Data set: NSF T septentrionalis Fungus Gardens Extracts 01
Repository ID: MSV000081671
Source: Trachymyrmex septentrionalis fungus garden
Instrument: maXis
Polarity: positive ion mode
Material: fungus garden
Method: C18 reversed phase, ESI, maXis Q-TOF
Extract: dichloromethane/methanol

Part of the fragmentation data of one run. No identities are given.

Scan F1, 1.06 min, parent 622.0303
316.388,9;323.988,7;334.934,9;346.009,7;371.878,12;372.896,8;373.000,7;386.050,7;391.960,6;413.961,6;438.086,9;524.723,7;527.743,7;534.036,5;540.011,21;553.045,7;558.007,19;622.030,100

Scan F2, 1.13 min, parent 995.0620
265.123,8;266.064,7;325.104,7;526.581,7;609.141,7;641.327,7;641.910,10;708.767,7;712.968,9;725.479,7;743.439,6;749.939,10;763.943,8;771.859,7;889.074,6;922.012,100;922.309,6;923.031,47

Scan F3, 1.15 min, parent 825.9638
213.111,12;246.982,12;325.166,14;345.015,11;370.833,12;396.843,21;429.042,17;468.878,13;478.999,15;512.029,12;574.038,11;578.916,13;588.423,10;604.833,13;680.702,12;711.164,12;806.838,16;825.969,100

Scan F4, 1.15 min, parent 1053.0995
231.062,11;285.099,13;288.038,12;441.899,9;549.053,10;711.971,13;719.768,12;778.753,11;785.936,11;823.943,9;839.039,11;867.961,12;903.639,12;922.003,100;922.891,11;923.010,29;924.023,12;961.116,11

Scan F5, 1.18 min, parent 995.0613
235.130,6;239.123,6;269.173,7;277.096,7;337.084,5;583.045,7;660.091,7;671.967,7;715.932,6;760.870,7;761.369,7;811.023,6;828.736,6;854.407,7;922.005,100;923.008,60;924.015,14;971.852,6

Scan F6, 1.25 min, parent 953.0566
263.118,9;336.080,16;386.476,12;405.291,9;417.763,12;507.505,18;522.058,9;536.952,9;594.977,11;598.044,13;685.889,12;745.452,9;807.011,9;807.666,8;915.077,11;922.014,100;923.017,23;925.014,12

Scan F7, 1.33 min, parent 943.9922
359.040,5;433.036,7;457.065,7;507.495,6;508.481,9;542.748,7;598.980,5;612.884,5;625.158,11;632.747,6;645.014,6;666.555,6;705.976,6;720.518,5;758.034,6;789.992,5;821.889,6;943.992,100

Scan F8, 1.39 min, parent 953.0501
253.064,11;326.129,12;413.945,9;442.483,11;480.474,8;485.957,10;507.487,13;566.008,8;583.157,7;614.523,9;651.876,7;658.973,12;675.968,7;709.952,9;922.008,100;922.146,9;923.014,19;940.989,9

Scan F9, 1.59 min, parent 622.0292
204.975,7;213.917,8;307.198,7;376.966,11;395.029,8;414.897,7;455.992,6;459.989,7;460.899,7;471.069,9;472.976,6;478.298,7;501.005,6;528.122,6;539.995,20;541.012,6;558.016,11;622.030,100

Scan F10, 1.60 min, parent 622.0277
292.002,11;295.136,8;299.122,6;314.150,9;339.225,7;347.028,7;352.029,7;357.062,7;359.050,9;370.931,6;388.851,7;411.962,10;436.984,8;437.045,7;441.004,7;477.990,8;540.000,15;622.029,100

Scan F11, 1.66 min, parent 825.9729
187.053,68;257.987,51;327.064,71;512.823,43;531.058,49;565.924,70;611.039,44;626.890,55;645.019,52;648.904,61;654.858,77;685.018,52;693.919,100;694.973,72;714.239,41;748.766,42;767.209,68;824.037,48

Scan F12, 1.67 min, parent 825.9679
220.980,21;373.980,14;393.003,9;441.087,22;478.973,19;500.850,8;542.044,9;565.986,16;568.178,12;577.962,16;593.932,10;595.876,15;627.069,9;643.970,9;667.149,14;693.986,10;822.020,19;825.968,100

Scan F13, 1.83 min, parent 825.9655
181.079,14;273.041,16;283.081,14;304.970,13;309.147,19;360.995,18;423.152,16;540.956,12;546.953,12;563.962,12;603.061,10;661.904,13;673.870,19;706.959,18;713.953,10;778.926,12;822.021,36;825.969,100

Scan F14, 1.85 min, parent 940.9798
317.175,100;345.115,52;355.014,79;436.475,43;512.876,65;522.877,42;569.213,43;618.420,84;629.043,49;726.284,69;729.808,43;738.896,44;745.079,56;754.283,44;794.683,60;820.758,44;901.996,61;930.983,82

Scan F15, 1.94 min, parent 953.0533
235.092,8;336.979,11;374.409,8;451.501,12;460.047,8;570.824,8;583.019,11;597.037,12;613.107,11;647.851,9;661.818,9;691.062,7;699.646,11;726.879,8;754.809,9;789.673,8;922.007,100;923.019,29

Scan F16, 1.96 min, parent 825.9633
260.064,11;279.133,9;459.953,9;469.992,10;539.824,14;540.085,10;549.387,20;571.041,11;601.978,12;614.852,12;619.999,14;625.493,9;693.948,11;699.777,10;784.022,11;809.061,12;822.025,13;825.962,100

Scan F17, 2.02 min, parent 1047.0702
317.212,19;448.970,20;586.547,14;680.837,12;686.841,20;708.569,12;709.783,12;738.891,10;746.828,11;778.868,10;813.907,15;839.983,15;849.027,9;922.003,100;923.047,24;943.988,26;944.065,14;967.209,12

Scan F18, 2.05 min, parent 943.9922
383.126,6;396.822,6;425.477,6;451.485,6;480.470,8;489.481,6;543.037,4;578.969,5;601.131,4;629.060,6;637.898,5;657.989,6;694.504,5;817.504,4;831.155,5;838.812,6;921.996,11;943.996,100

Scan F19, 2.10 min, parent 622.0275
277.109,8;289.946,11;292.964,10;297.059,8;312.178,8;332.938,14;395.160,11;402.071,9;409.177,8;410.075,8;451.959,7;452.933,10;475.068,8;477.990,23;493.992,7;539.998,31;544.026,9;622.027,100

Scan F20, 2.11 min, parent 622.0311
219.020,7;287.973,10;298.980,9;315.098,9;378.987,8;393.966,9;415.492,9;424.915,7;444.801,7;452.931,6;458.502,7;476.091,6;479.069,8;526.065,6;540.001,22;540.998,8;558.020,7;622.029,100

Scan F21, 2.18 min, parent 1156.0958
235.100,9;246.990,9;253.104,11;267.159,10;503.305,9;657.949,10;708.925,9;757.416,8;778.791,11;811.891,12;849.068,9;862.232,8;884.821,10;924.525,8;943.996,100;944.996,37;995.003,8;1058.955,12

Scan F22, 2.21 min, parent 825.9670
259.099,9;290.999,13;326.238,10;443.102,9;470.117,15;480.057,9;495.497,18;507.907,10;511.065,15;559.040,11;583.116,8;623.097,11;631.060,10;652.827,8;653.872,10;696.035,8;708.071,7;825.960,100

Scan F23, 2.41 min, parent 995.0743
209.117,9;222.067,15;263.032,8;404.871,7;437.062,10;573.086,8;610.944,10;638.873,10;699.077,12;713.100,7;769.020,12;808.133,8;843.644,9;882.116,7;904.202,8;922.007,100;923.016,23;955.976,8

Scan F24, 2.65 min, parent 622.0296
272.145,7;293.091,8;301.072,17;311.043,8;341.155,9;342.154,8;345.159,13;367.039,8;381.093,8;395.065,7;429.111,11;455.062,8;469.952,9;540.024,13;549.132,11;558.010,9;567.534,7;622.026,100

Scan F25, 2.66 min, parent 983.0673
264.089,7;323.047,7;326.132,7;342.154,10;357.066,12;361.250,9;363.165,9;474.551,10;560.143,9;597.018,9;669.177,7;691.498,9;727.529,8;744.068,8;789.218,7;811.989,10;922.012,100;923.029,38

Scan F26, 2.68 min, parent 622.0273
241.135,7;265.146,9;270.936,9;295.156,12;324.160,11;341.135,8;358.023,9;409.033,8;415.970,13;419.040,7;449.146,10;456.018,9;475.063,8;477.997,14;540.008,21;541.006,8;565.460,7;622.030,100

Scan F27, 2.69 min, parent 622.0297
269.132,10;290.936,10;292.058,9;295.147,13;321.134,8;353.124,10;360.100,8;385.161,10;389.454,8;393.993,8;429.198,8;434.060,8;440.074,13;470.956,10;485.072,8;540.007,11;574.981,11;622.029,100

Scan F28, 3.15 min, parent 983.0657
323.106,12;375.158,12;415.168,11;433.155,13;443.222,12;483.255,13;487.299,12;518.134,11;618.606,17;624.270,12;654.028,11;712.138,14;789.111,13;791.067,14;882.347,13;922.005,100;922.996,17;924.013,15

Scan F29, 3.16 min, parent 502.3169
173.056,12;175.041,9;197.125,8;231.020,10;237.146,8;267.145,8;268.140,8;305.238,8;367.069,8;381.033,9;434.050,7;456.314,24;457.291,9;484.305,42;485.309,14;486.314,10;500.306,11;502.317,100

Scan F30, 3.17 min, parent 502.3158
197.053,9;221.014,9;239.045,8;255.131,8;269.167,8;284.168,8;293.184,8;299.035,11;307.142,10;395.070,9;398.124,8;455.310,11;456.311,15;483.141,8;484.301,24;485.150,11;485.307,15;502.316,100

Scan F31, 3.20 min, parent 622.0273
211.087,10;213.118,10;227.044,11;260.098,11;281.129,16;307.127,11;309.074,11;323.146,29;331.952,10;363.098,10;389.153,12;396.107,13;433.227,11;519.494,10;540.007,25;544.285,11;558.018,18;622.026,100

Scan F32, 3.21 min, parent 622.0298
249.066,9;265.141,8;281.071,7;321.121,9;323.150,8;343.189,7;374.461,8;377.685,11;392.192,8;393.194,8;398.132,10;410.073,9;418.072,8;443.370,12;457.663,8;462.207,7;477.996,18;622.028,100

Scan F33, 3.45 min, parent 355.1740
197.970,17;198.058,14;202.126,16;203.034,12;205.036,11;215.096,15;219.132,12;230.045,14;234.136,14;235.101,14;243.024,14;256.170,19;263.091,14;273.143,13;286.139,13;297.059,12;340.185,13;355.175,100

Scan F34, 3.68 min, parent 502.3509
199.110,32;209.139,16;221.160,20;229.085,12;237.152,13;252.112,14;267.122,17;270.122,19;270.192,14;279.081,14;333.209,14;421.310,13;435.276,14;441.288,14;461.030,13;470.326,33;486.317,16;502.355,100

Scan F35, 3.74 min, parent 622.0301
217.020,13;237.086,13;281.088,15;284.178,11;313.115,11;361.083,14;373.057,12;411.033,11;413.966,11;417.104,13;427.011,13;436.036,15;485.147,10;515.377,11;522.193,14;608.503,12;619.284,12;622.031,100

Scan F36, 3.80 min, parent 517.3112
175.107,18;191.078,19;227.141,22;233.117,25;244.172,19;249.139,21;263.178,35;303.215,20;333.225,19;335.218,21;344.084,21;345.218,19;350.968,18;439.273,26;481.296,28;483.266,34;501.279,23;517.313,100

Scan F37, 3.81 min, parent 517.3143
199.147,21;215.109,22;217.122,18;288.175,19;343.217,15;353.211,18;371.254,16;385.204,17;424.480,17;437.269,16;453.301,21;481.295,30;482.321,17;498.272,18;499.301,25;501.324,18;515.276,16;517.310,100

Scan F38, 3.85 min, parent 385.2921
179.096,11;189.056,10;219.135,9;231.139,10;232.181,10;257.064,13;267.163,9;272.072,8;279.197,8;313.132,10;321.140,8;333.026,8;338.277,9;344.311,10;365.196,10;368.175,8;370.168,11;385.289,100

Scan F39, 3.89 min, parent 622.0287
189.166,12;195.088,25;239.059,13;249.163,11;317.067,10;387.217,10;393.133,14;475.981,19;501.103,10;519.121,11;531.155,11;539.993,15;540.046,13;588.214,11;601.236,11;605.224,15;619.251,13;622.031,100

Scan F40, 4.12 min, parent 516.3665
183.123,6;185.094,6;189.090,9;199.112,8;203.109,6;213.128,8;217.118,11;252.148,7;267.172,6;346.140,6;347.210,7;365.157,6;454.272,7;473.286,6;484.344,10;485.347,12;513.315,7;516.366,100

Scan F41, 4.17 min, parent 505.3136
199.153,41;200.114,34;203.144,29;229.159,31;243.136,32;249.168,35;251.170,55;261.147,43;307.207,36;327.231,35;337.218,42;387.296,31;391.260,31;393.243,31;451.290,41;469.299,32;487.303,100;503.334,32

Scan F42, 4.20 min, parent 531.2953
175.147,53;177.130,31;225.167,38;229.122,35;237.123,29;245.115,32;247.133,58;275.194,31;313.141,31;421.275,33;433.264,27;439.284,36;467.279,67;469.304,33;471.264,26;515.293,30;529.310,53;531.291,100

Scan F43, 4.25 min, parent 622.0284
204.976,7;224.088,9;224.186,7;321.069,8;332.946,8;353.198,7;354.140,8;365.178,14;394.069,7;411.104,7;511.974,7;527.232,8;540.003,13;546.239,8;569.226,7;573.261,9;619.276,9;622.028,100

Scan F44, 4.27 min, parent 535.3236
201.090,7;201.130,12;201.159,9;231.102,8;258.056,8;275.155,10;277.141,9;287.057,100;288.060,17;291.157,9;335.199,10;397.236,9;463.268,8;471.310,9;481.252,9;483.272,7;489.322,16;533.324,10

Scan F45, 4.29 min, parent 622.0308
237.150,12;315.101,9;331.176,10;337.097,11;403.120,17;425.160,10;427.156,11;445.127,10;471.247,10;475.087,9;517.705,10;523.190,13;540.025,13;559.255,12;590.309,11;612.282,11;620.247,11;622.030,100

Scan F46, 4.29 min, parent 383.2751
189.126,11;199.155,16;203.152,13;208.994,12;215.050,22;225.131,15;230.140,9;231.138,12;265.083,15;285.224,12;290.887,10;302.110,11;337.234,19;349.215,13;362.768,12;363.221,11;381.266,11;383.273,100

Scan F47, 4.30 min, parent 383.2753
211.144,10;227.147,9;243.172,12;244.096,14;249.157,10;251.137,10;271.984,9;292.168,12;293.105,10;295.167,10;299.149,9;321.184,15;322.171,12;329.242,9;331.167,9;337.239,19;357.240,11;383.278,100

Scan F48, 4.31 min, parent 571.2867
211.138,17;216.106,20;217.123,15;218.191,16;267.090,17;269.108,15;311.162,20;331.068,16;359.187,15;410.223,22;411.252,20;422.259,23;431.119,17;451.250,21;456.060,17;487.129,20;509.278,25;571.293,100

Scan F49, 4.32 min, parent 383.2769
179.002,19;179.859,14;213.057,23;213.163,13;239.120,23;242.977,13;259.921,15;266.203,15;275.073,12;277.907,17;283.077,14;291.137,20;293.173,13;319.183,16;351.181,11;381.155,21;381.188,15;383.276,100

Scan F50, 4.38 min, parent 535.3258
175.148,15;203.141,11;215.109,11;217.123,11;219.135,17;229.128,12;241.054,11;267.157,16;279.127,20;287.055,100;288.059,36;329.187,11;406.268,13;417.275,13;453.298,11;457.301,11;463.285,11;482.300,12

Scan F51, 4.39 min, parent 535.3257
189.160,15;201.162,15;211.147,12;215.146,17;217.124,13;263.120,15;279.122,16;287.054,100;288.059,38;303.167,13;356.154,14;407.292,12;411.289,15;417.268,12;435.287,15;457.287,13;481.293,12;533.303,21

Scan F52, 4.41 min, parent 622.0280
264.134,9;276.208,7;300.196,7;339.112,6;413.180,7;432.232,7;456.160,6;477.248,6;531.197,8;559.293,6;560.310,7;574.220,8;583.319,7;591.180,8;603.306,6;605.218,6;619.326,8;622.029,100

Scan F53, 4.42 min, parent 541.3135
177.134,16;191.109,14;217.117,14;225.173,17;248.052,17;266.158,14;293.107,17;351.265,14;352.192,14;370.215,16;379.210,15;422.126,16;475.274,16;487.801,16;496.270,14;521.250,18;539.282,16;541.314,100

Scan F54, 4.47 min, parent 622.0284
179.074,11;239.138,12;261.110,13;268.067,10;282.120,11;290.925,11;297.053,14;300.064,14;323.149,14;357.225,11;361.135,10;437.246,13;460.097,11;530.133,11;558.020,16;575.275,14;620.309,13;622.026,100

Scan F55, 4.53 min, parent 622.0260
187.156,16;192.073,13;199.144,15;311.078,17;335.295,14;376.164,13;437.016,15;455.219,14;485.658,15;487.104,14;492.980,13;523.271,13;534.218,17;540.007,33;558.019,13;584.315,17;619.294,16;622.032,100

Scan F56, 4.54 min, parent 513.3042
187.113,32;225.083,23;246.123,23;249.138,27;261.118,24;319.192,23;337.249,27;343.196,25;350.184,22;353.243,30;394.144,26;462.282,30;480.280,37;493.171,23;497.263,26;511.211,22;511.312,73;513.306,100

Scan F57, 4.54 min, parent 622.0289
240.998,12;266.072,11;282.943,10;331.146,11;333.143,10;361.126,10;409.269,9;451.227,9;494.584,9;536.978,9;554.235,10;567.231,15;575.221,10;601.252,10;601.349,9;607.286,12;619.272,11;622.027,100

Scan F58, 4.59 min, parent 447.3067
181.129,63;195.114,57;205.158,100;207.172,58;217.082,54;219.140,87;220.030,52;229.149,57;257.060,48;266.036,51;269.151,54;280.144,52;302.102,59;330.208,49;337.182,68;343.197,52;357.231,55;411.296,73

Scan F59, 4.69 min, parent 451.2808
183.114,17;219.097,17;238.095,19;241.090,20;254.161,21;257.165,22;259.164,17;265.198,19;271.131,34;277.195,17;283.202,22;289.063,17;333.214,18;351.189,27;353.211,27;448.301,100;449.300,29;451.281,18

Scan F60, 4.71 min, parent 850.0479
191.143,7;287.170,7;291.168,7;348.177,6;389.042,8;485.160,7;485.274,7;502.036,7;507.136,6;519.332,14;541.322,7;583.279,7;601.156,9;629.585,6;649.023,8;808.006,100;808.997,23;827.722,9
